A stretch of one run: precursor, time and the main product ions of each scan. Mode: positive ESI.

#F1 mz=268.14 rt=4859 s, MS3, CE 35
Dominant: 212.042. Minor: 252.148.

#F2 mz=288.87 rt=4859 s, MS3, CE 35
Dominant: 241.284. Major: 77.212.

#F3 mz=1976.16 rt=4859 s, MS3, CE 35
Dominant: 1946.955 1963.518 1972.757. Major: 1809.178 1871.501 1908.255 1921.312 1945.981 1949.276 1956.648.

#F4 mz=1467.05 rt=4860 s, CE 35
Dominant: 1223.566. Major: 1448.674 1450.176. Minor: 1003.907.

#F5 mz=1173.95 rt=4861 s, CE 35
Dominant: 1155.453. Minor: 1106.038 1122.495 1126.045 1150.075. Trace: 855.286 971.609 999.740 1105.224 1156.187.

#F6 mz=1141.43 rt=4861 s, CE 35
Dominant: 1122.897. Minor: 369.150 853.646 903.188 927.551 1080.342 1093.650 1123.543. Trace: 430.198 946.302.

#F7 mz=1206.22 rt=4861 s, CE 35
Dominant: 1158.446 1187.870. Major: 1082.327. Minor: 626.223 636.381 819.855 891.113 960.794 1074.314 1075.971.

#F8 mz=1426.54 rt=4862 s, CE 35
Dominant: 588.996 1055.755 1063.920.

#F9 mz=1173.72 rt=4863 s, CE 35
Dominant: 1000.195 1155.179. Minor: 1088.277.

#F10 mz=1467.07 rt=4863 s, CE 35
Dominant: 774.233 849.025.

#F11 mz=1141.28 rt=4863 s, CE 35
Dominant: 1123.114. Major: 1087.920 1119.249. Minor: 994.893 1024.839 1051.819 1062.441 1081.884 1112.623 1118.114.

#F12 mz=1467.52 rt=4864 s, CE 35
Dominant: 775.830 874.612 1241.285. Major: 616.216 690.480 857.746 1402.470.

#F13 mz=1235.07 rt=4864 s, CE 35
Dominant: 948.711 1052.716 1056.557 1187.157. Major: 977.152. Minor: 659.024 719.642 772.493 989.638 1211.609.

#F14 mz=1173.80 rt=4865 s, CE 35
Dominant: 1125.878 1155.293. Major: 535.031 769.613 821.755 993.242. Minor: 659.951 724.290 773.644 1141.935.

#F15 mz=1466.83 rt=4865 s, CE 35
Dominant: 952.917 1424.388. Minor: 1169.154 1202.725 1317.439 1376.599.

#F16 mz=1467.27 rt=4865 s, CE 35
Dominant: 1446.865 1447.499. Major: 633.076.

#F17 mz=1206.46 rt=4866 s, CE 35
Dominant: 1187.848. Major: 1158.443 1182.357. Minor: 547.294 749.139 1070.621 1125.342 1152.919 1161.949 1184.730.

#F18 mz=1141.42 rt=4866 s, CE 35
Dominant: 1122.933. Minor: 500.130 636.341 660.173 670.115 917.407 941.233 1091.310 1093.946 1124.729.

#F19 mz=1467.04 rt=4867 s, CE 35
Dominant: 495.982 1448.988.

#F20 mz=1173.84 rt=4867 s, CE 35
Dominant: 1155.261. Major: 1126.158. Minor: 899.318 942.442 968.712 999.578 1016.238 1028.102 1041.431 1128.565.

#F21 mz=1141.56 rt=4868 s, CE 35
Dominant: 1093.887.

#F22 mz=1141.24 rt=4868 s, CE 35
Dominant: 1122.876. Major: 888.099. Minor: 510.346 660.994 665.398 820.348 823.813 932.968 970.741 1035.811.

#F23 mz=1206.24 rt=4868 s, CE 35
Dominant: 1064.404 1187.646. Major: 543.743 996.646 1047.637. Minor: 1095.824 1189.597 1191.438.

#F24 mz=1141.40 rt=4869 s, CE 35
Dominant: 795.028 1122.923. Major: 905.735 1011.254 1054.866. Minor: 980.915.

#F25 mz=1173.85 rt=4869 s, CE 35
Dominant: 468.210 513.212 636.136 1126.510.

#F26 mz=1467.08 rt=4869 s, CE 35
Dominant: 1206.696. Major: 1185.438. Minor: 649.265 946.493 1448.879 1451.394.

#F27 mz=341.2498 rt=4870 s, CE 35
Dominant: 323.335. Minor: 247.308. Trace: 121.033 135.030 146.934 149.107 163.092 199.160 217.186 305.286.

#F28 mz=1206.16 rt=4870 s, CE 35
Dominant: 425.245. Major: 705.343.

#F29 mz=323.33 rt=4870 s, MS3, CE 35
Dominant: 305.186. Minor: 149.149 169.155 177.081 183.129 245.185 247.115 253.095 287.332 295.565.

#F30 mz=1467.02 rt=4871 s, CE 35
Dominant: 1379.212 1389.826 1451.383.

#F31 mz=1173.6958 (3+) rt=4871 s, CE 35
Dominant: 1962.667. Minor: 1860.683 1862.589 1904.365 1934.612 1940.772 1955.163 1960.787 1967.906 1972.934.

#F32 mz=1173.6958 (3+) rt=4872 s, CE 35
Dominant: 1953.141 1971.372. Major: 1915.401 1927.049 1951.476 1997.423. Minor: 1948.169 1949.632 1970.425 1976.491.

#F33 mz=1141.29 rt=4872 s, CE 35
Dominant: 939.577. Major: 738.566. Minor: 470.701 852.801 1125.871.

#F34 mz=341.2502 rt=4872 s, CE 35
Dominant: 323.335. Trace: 121.097 135.091 147.034 161.006 169.094 211.040 217.119 296.924 299.352.

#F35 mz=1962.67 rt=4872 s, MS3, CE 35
Dominant: 1892.062 1935.590. Minor: 1847.956 1874.569 1884.548 1914.269 1921.660 1944.939 1946.707 1950.296.

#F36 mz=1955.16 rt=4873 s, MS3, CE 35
Dominant: 1939.526 1947.258. Major: 1940.318. Minor: 1833.021 1894.914 1897.209 1907.062 1921.585 1952.096. Trace: 1915.914.

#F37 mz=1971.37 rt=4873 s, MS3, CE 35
Dominant: 1948.957. Major: 1966.996. Minor: 1811.361 1863.415 1900.677 1927.858 1938.902 1944.611 1962.871 1963.821.

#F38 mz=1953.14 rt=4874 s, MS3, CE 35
Dominant: 1947.220. Major: 1837.223 1906.842 1949.494. Minor: 1759.647 1772.698 1846.306 1880.678 1913.205 1943.499.

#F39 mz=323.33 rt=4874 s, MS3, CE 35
Dominant: 305.268. Major: 245.244 247.359 287.308. Minor: 124.749 131.069 146.915 182.952 197.131 213.103.

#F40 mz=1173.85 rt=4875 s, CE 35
Dominant: 1155.499. Major: 960.151. Minor: 699.505 922.865 981.407 1013.223 1065.044 1130.094 1152.240 1156.301.

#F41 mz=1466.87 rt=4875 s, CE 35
Dominant: 1170.915.

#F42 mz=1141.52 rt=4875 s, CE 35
Dominant: 1123.089. Minor: 945.156 996.500 1119.816. Trace: 725.651 889.183 906.495 945.971 1123.765 1125.832.

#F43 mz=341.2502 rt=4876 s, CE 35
Dominant: 323.312. Trace: 109.058 121.052 148.872 157.037 161.023 175.082 217.212 223.106 299.234.

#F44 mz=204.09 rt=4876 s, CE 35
Dominant: 113.872 167.930. Major: 137.935 156.023 186.108. Minor: 95.946 125.987 143.883. Trace: 149.923 161.896.

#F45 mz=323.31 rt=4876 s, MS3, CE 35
Dominant: 305.265. Major: 247.351. Minor: 149.094 169.059 175.193 197.119 205.399 245.180 267.358 277.232.

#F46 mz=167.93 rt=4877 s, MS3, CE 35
Dominant: 109.943 125.964. Major: 150.020. Minor: 83.850 96.036 98.061 108.963 127.179 137.997 140.087.

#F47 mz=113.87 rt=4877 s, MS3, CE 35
Dominant: 95.902. Trace: 72.002.

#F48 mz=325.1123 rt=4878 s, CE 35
Dominant: 268.206 269.201 289.004. Major: 162.875 271.054 307.085. Minor: 145.005 213.061 253.043 258.980.

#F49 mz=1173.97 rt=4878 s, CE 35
Dominant: 1155.543. Major: 1126.316. Minor: 519.434 825.488 966.045 1016.055 1022.386 1023.466 1105.770 1112.033.

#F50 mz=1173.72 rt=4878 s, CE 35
Dominant: 407.564. Major: 1127.399.

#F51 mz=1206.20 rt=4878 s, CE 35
Dominant: 1188.057. Major: 1006.080. Minor: 636.438 843.801 946.283 1008.258 1131.084 1184.394. Trace: 1188.722.

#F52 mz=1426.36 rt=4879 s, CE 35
Dominant: 478.324 579.434.

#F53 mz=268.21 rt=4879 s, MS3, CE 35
Dominant: 212.139. Trace: 213.231 252.114.

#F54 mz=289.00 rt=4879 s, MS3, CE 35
Dominant: 127.098.

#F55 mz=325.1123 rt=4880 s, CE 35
Dominant: 268.155. Major: 269.250 288.844. Minor: 258.816 270.905 307.104. Trace: 144.935 212.173 240.748 253.118.

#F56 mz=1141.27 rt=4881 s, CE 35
Dominant: 623.211 954.640.

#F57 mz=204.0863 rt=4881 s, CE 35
Dominant: 113.887 167.928. Major: 126.038 138.025 186.001. Minor: 95.883 144.040 150.015 155.897. Trace: 126.921.

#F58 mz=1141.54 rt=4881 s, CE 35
Dominant: 1123.114. Major: 1119.502. Minor: 388.133 660.115 900.777 1050.604 1093.884 1117.804 1124.175 1124.986.

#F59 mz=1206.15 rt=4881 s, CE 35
Dominant: 1165.477. Major: 1001.459 1029.103 1082.469 1115.591. Minor: 412.046 797.464 817.896. Trace: 618.259.

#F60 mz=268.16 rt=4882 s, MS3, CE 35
Dominant: 212.058. Trace: 252.153.

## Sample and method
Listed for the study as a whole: food metagenome, blank sample
MS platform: LTQ-FT (Thermo Fisher Scientific)
Run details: organism: food metagenome; food: Honey
Study: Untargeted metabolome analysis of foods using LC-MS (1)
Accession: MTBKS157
